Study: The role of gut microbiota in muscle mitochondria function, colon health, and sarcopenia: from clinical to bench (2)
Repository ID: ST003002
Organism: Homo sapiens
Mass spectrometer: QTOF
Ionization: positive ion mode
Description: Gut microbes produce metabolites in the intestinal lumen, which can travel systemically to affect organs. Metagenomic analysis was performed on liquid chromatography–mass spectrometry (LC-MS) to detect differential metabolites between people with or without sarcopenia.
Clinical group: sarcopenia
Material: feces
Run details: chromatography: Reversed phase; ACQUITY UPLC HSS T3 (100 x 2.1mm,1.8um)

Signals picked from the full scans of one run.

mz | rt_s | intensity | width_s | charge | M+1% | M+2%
185.115 | 261 | 7.5e4 | 7 | 1 | 5 | 1
261.101 | 261 | 3.5e3 | 6 | 1 | 11 | -
353.207 | 262 | 1.2e4 | 4 | 1 | 14 | 2
89.060 | 262 | 3.9e3 | 8 | - | - | -
375.189 | 263 | 1.7e3 | 8 | - | - | -
639.337 | 264 | 2.2e3 | 4 | 1 | 31 | -
262.238 | 264 | 3.6e3 | 3 | 1 | 15 | -
281.005 | 265 | 6.8e3 | 3 | 1 | 11 | 6
470.264 | 266 | 1.1e4 | 3 | 1 | 25 | 3
361.173 | 266 | 3.4e3 | 3 | 1 | 17 | 12
182.082 | 266 | 2.9e3 | 3 | - | - | -
335.196 | 266 | 2.1e3 | 4 | 1 | 24 | -
339.190 | 266 | 1.9e3 | 3 | - | - | -
210.112 | 266 | 1.9e3 | 4 | - | - | -
164.070 | 266 | 1.6e3 | 2 | - | - | -
237.154 | 269 | 1.2e5 | 3 | 1 | 8 | 1
178.117 | 269 | 3.0e4 | 3 | 1 | 8 | -
473.299 | 269 | 1.5e4 | 2 | 1 | 21 | 3
259.135 | 269 | 1.4e4 | 3 | 1 | 10 | -
177.110 | 269 | 1.4e4 | 3 | - | - | -
220.127 | 269 | 1.7e3 | 3 | - | - | -
275.109 | 269 | 1.4e3 | 3 | - | - | -
236.147 | 269 | 3.1e3 | 3 | - | - | -
176.102 | 270 | 1.4e3 | 4 | - | - | -
611.342 | 271 | 2.1e3 | 5 | 1 | 34 | -
361.173 | 272 | 1.4e3 | 3 | - | - | -
182.082 | 272 | 1.4e3 | 3 | - | - | -
367.219 | 272 | 1.7e3 | 2 | 1 | 21 | -
265.060 | 274 | 4.3e3 | 3 | 1 | 14 | -
351.191 | 275 | 1.4e3 | 6 | - | - | -
305.186 | 276 | 2.0e4 | 5 | 1 | 13 | 3
345.178 | 276 | 3.3e3 | 5 | 1 | 18 | -
168.102 | 276 | 2.0e3 | 5 | - | - | -
184.096 | 276 | 1.3e3 | 6 | - | - | -
319.165 | 276 | 8.2e3 | 3 | 1 | 17 | 7
323.196 | 276 | 5.2e3 | 4 | 1 | 15 | -
181.024 | 276 | 1.5e3 | 3 | - | - | -
229.141 | 277 | 8.3e3 | 4 | 1 | 11 | -
207.159 | 277 | 7.5e3 | 4 | 1 | 8 | -
341.147 | 277 | 3.1e3 | 3 | 1 | 15 | -
420.228 | 278 | 3.2e3 | 4 | 1 | 24 | -
369.224 | 279 | 1.4e3 | 4 | - | - | -
408.165 | 281 | 2.3e3 | 2 | 1 | 17 | -
183.078 | 281 | 1.8e3 | 3 | - | - | -
205.060 | 281 | 1.3e3 | 3 | - | - | -
593.333 | 282 | 8.3e4 | 4 | 1 | 26 | -
595.350 | 284 | 5.9e5 | 7 | 1 | 33 | 4
591.317 | 284 | 1.2e4 | 6 | 1 | 28 | -
617.330 | 284 | 5.8e3 | 4 | 1 | 29 | 6
319.165 | 285 | 1.5e3 | 3 | - | - | -
625.359 | 287 | 9.7e3 | 5 | 1 | 30 | 7
321.181 | 288 | 2.0e4 | 3 | 1 | 14 | -
343.163 | 288 | 6.2e3 | 3 | 1 | 16 | -
641.353 | 288 | 3.9e3 | 2 | 1 | 32 | -
663.335 | 288 | 3.0e3 | 2 | 1 | 32 | -
180.102 | 288 | 1.4e3 | 3 | - | - | -
359.132 | 288 | 1.4e3 | 3 | - | - | -
210.113 | 294 | 1.6e4 | 7 | 1 | 10 | -
389.204 | 294 | 8.4e3 | 3 | 1 | 16 | -
336.200 | 294 | 2.9e3 | 3 | 1 | 16 | -
755.418 | 294 | 2.1e3 | 2 | 1 | 34 | -
450.238 | 294 | 2.0e3 | 4 | 1 | 29 | -
232.094 | 294 | 1.6e3 | 7 | - | - | -
333.181 | 296 | 5.4e3 | 3 | 1 | 16 | -
387.189 | 296 | 3.0e3 | 2 | 1 | 16 | -
351.191 | 296 | 1.5e3 | 4 | - | - | -
335.197 | 298 | 2.0e4 | 3 | - | - | -
625.359 | 298 | 1.4e4 | 5 | 1 | 27 | 5
357.178 | 298 | 4.1e3 | 3 | 1 | 20 | -
755.418 | 298 | 1.5e3 | 2 | 1 | 36 | -
498.306 | 304 | 4.9e3 | 3 | 1 | 27 | -
481.279 | 304 | 4.7e3 | 3 | 1 | 20 | -
503.261 | 304 | 2.6e3 | 3 | 1 | 27 | -
307.096 | 309 | 6.2e4 | 3 | 1 | 7 | 2
243.134 | 309 | 1.3e4 | 3 | 1 | 7 | -
329.077 | 309 | 3.2e3 | 3 | - | - | -
306.092 | 309 | 1.6e3 | 3 | - | - | -
162.031 | 309 | 1.5e3 | 3 | - | - | -
321.180 | 319 | 1.6e3 | 4 | - | - | -
335.197 | 320 | 1.8e4 | 3 | 1 | 14 | 2
210.113 | 320 | 1.1e4 | 3 | 1 | 12 | -
389.204 | 320 | 7.7e3 | 3 | 1 | 16 | -
357.178 | 320 | 2.2e3 | 3 | 1 | 26 | -
246.243 | 321 | 1.1e4 | 3 | 1 | 13 | -
195.039 | 321 | 1.7e3 | 3 | - | - | -
481.279 | 321 | 1.5e3 | 3 | - | - | -
547.327 | 322 | 1.7e3 | 6 | 1 | 43 | -
549.344 | 323 | 7.1e4 | 3 | 1 | 23 | 3
290.269 | 326 | 3.6e3 | 3 | 1 | 15 | -
305.184 | 331 | 1.5e3 | 3 | 1 | 32 | -
307.202 | 331 | 7.8e3 | 3 | 1 | 14 | -
490.352 | 331 | 6.1e3 | 3 | 1 | 24 | -
180.102 | 331 | 3.3e3 | 3 | 1 | 18 | -
329.184 | 331 | 2.2e3 | 3 | 1 | 26 | -
323.195 | 331 | 2.1e3 | 3 | 1 | 20 | -
278.175 | 335 | 1.1e4 | 3 | 1 | 17 | -
211.133 | 335 | 2.0e3 | 3 | - | - | -
276.159 | 336 | 4.5e3 | 3 | 1 | 20 | -
305.185 | 337 | 2.5e3 | 3 | 1 | 20 | -
359.194 | 337 | 1.8e3 | 3 | - | - | -
337.212 | 337 | 3.8e3 | 3 | 1 | 19 | -
128.027 | 338 | 3.4e3 | 3 | - | - | -
398.342 | 342 | 9.8e3 | 3 | 1 | 23 | -
379.295 | 342 | 4.9e3 | 3 | 1 | 21 | -
517.236 | 344 | 1.7e3 | 4 | - | - | -
204.099 | 345 | 1.3e3 | 3 | - | - | -
226.180 | 348 | 4.5e3 | 3 | 1 | 11 | -
266.173 | 348 | 3.1e3 | 3 | - | - | -
244.191 | 348 | 2.4e3 | 3 | 1 | 15 | -
395.146 | 349 | 1.7e3 | 3 | 1 | 24 | -
382.154 | 350 | 2.5e3 | 3 | 1 | 19 | -
400.357 | 351 | 1.2e4 | 3 | 1 | 21 | -
466.316 | 362 | 3.1e3 | 3 | 1 | 25 | -
275.175 | 363 | 1.4e3 | 3 | - | - | -
545.123 | 364 | 1.4e3 | 3 | 1 | 26 | -
180.102 | 364 | 1.4e3 | 4 | - | - | -
521.126 | 364 | 2.0e3 | 4 | 1 | 23 | -
256.964 | 367 | 1.6e3 | 168 | - | - | -
300.159 | 370 | 1.7e3 | 3 | - | - | -
301.155 | 371 | 1.7e3 | 3 | 1 | 21 | -
227.126 | 373 | 1.3e5 | 5 | 1 | 7 | 1
243.099 | 373 | 2.1e3 | 5 | - | - | -
87.044 | 373 | 5.5e4 | 5 | 1 | 3 | -
205.143 | 373 | 1.7e4 | 5 | 1 | 9 | -
333.181 | 373 | 5.8e3 | 3 | 1 | 16 | -
303.111 | 373 | 1.9e3 | 4 | - | - | -
323.183 | 376 | 1.3e3 | 5 | - | - | -
274.275 | 378 | 1.8e5 | 3 | 1 | 11 | 1
230.248 | 381 | 1.7e3 | 3 | - | - | -
318.301 | 382 | 6.3e4 | 3 | 1 | 13 | 1
362.326 | 385 | 5.7e3 | 4 | 1 | 25 | -
418.212 | 389 | 2.0e3 | 4 | 1 | 26 | -
493.388 | 392 | 1.6e3 | 3 | 1 | 35 | -
343.295 | 395 | 7.0e3 | 3 | 1 | 20 | -
420.228 | 395 | 5.0e3 | 3 | 1 | 22 | -
240.232 | 395 | 1.5e3 | 3 | - | - | -
228.196 | 398 | 1.1e4 | 7 | 1 | 12 | -
250.178 | 398 | 6.8e3 | 5 | 1 | 11 | -
185.115 | 411 | 3.0e3 | 77 | - | - | -
292.235 | 412 | 4.0e4 | 3 | 1 | 13 | 1
291.229 | 413 | 1.6e3 | 4 | - | - | -
319.190 | 414 | 1.7e3 | 3 | 1 | 19 | -
595.348 | 429 | 1.1e4 | 3 | 1 | 28 | 7
413.266 | 433 | 3.5e3 | 3 | 1 | 19 | -
302.306 | 434 | 6.2e4 | 3 | 1 | 11 | 1
391.284 | 434 | 2.3e3 | 3 | 1 | 23 | -
346.332 | 437 | 1.0e4 | 4 | 1 | 20 | -
415.212 | 441 | 1.0e4 | 2 | 1 | 20 | -
437.193 | 441 | 3.1e3 | 2 | 1 | 21 | -
432.238 | 441 | 1.5e3 | 2 | - | - | -
180.978 | 444 | 1.6e3 | 123 | - | - | -
357.279 | 447 | 2.8e3 | 3 | 1 | 25 | -
581.238 | 450 | 3.1e3 | 3 | 1 | 50 | -
473.291 | 450 | 1.5e3 | 5 | 1 | 31 | -
453.347 | 451 | 5.1e3 | 3 | 1 | 27 | -
357.279 | 453 | 1.8e3 | 3 | 1 | 21 | -
393.287 | 454 | 2.1e5 | 3 | 1 | 15 | 1
376.260 | 454 | 8.3e4 | 3 | 1 | 15 | 1
398.242 | 454 | 6.7e4 | 3 | 1 | 14 | 2
773.493 | 454 | 3.5e4 | 2 | 1 | 35 | 6
414.215 | 454 | 3.8e3 | 3 | - | - | -
751.510 | 455 | 5.3e3 | 2 | 1 | 35 | 7
768.536 | 455 | 1.9e3 | 3 | 1 | 44 | -
803.543 | 459 | 8.6e4 | 3 | 1 | 42 | 7
391.285 | 459 | 5.6e4 | 3 | 1 | 17 | -
413.267 | 459 | 1.7e4 | 4 | 1 | 18 | 3
798.587 | 459 | 1.1e4 | 3 | 1 | 40 | 9
888.519 | 459 | 8.6e3 | 3 | 1 | 44 | 8
373.274 | 459 | 8.3e3 | 3 | 1 | 21 | -
355.263 | 459 | 3.2e3 | 3 | 1 | 23 | -
819.513 | 459 | 1.9e3 | 3 | 1 | 49 | -
429.240 | 459 | 1.9e3 | 3 | 1 | 25 | -
437.194 | 463 | 3.3e4 | 4 | 1 | 18 | 2
460.269 | 463 | 1.7e3 | 4 | 1 | 30 | -
415.213 | 464 | 1.2e5 | 4 | 1 | 16 | 2
432.239 | 464 | 7.7e4 | 4 | 1 | 16 | 2
453.167 | 464 | 1.1e4 | 3 | 1 | 20 | 6
119.085 | 464 | 6.7e3 | 4 | 1 | 10 | -
851.396 | 464 | 3.3e3 | 3 | 1 | 43 | -
281.139 | 464 | 2.9e3 | 4 | 1 | 12 | -
135.081 | 464 | 2.0e3 | 4 | - | - | -
91.055 | 464 | 1.6e3 | 4 | - | - | -
337.235 | 470 | 2.2e3 | 4 | 1 | 18 | -
209.154 | 476 | 1.4e3 | 4 | - | - | -
415.212 | 477 | 1.1e4 | 3 | 1 | 18 | 4
437.193 | 477 | 5.9e3 | 3 | 1 | 21 | -
440.277 | 480 | 7.1e3 | 4 | 1 | 17 | -
462.259 | 480 | 1.9e3 | 4 | 1 | 29 | -
441.373 | 484 | 1.6e4 | 3 | 1 | 20 | 4
423.362 | 484 | 1.3e4 | 3 | 1 | 24 | -
459.383 | 484 | 5.6e3 | 3 | 1 | 28 | -
953.778 | 484 | 1.4e3 | 2 | 1 | 63 | -
415.212 | 486 | 4.6e3 | 3 | 1 | 22 | -
437.193 | 486 | 2.5e3 | 3 | 1 | 28 | -
440.277 | 489 | 1.1e4 | 3 | 1 | 15 | -
462.259 | 489 | 3.1e3 | 3 | 1 | 22 | -
330.337 | 492 | 1.6e4 | 4 | 1 | 16 | 2
319.224 | 493 | 1.3e3 | 11 | - | - | -
374.363 | 494 | 6.1e3 | 4 | 1 | 23 | -
337.235 | 495 | 1.6e3 | 3 | - | - | -
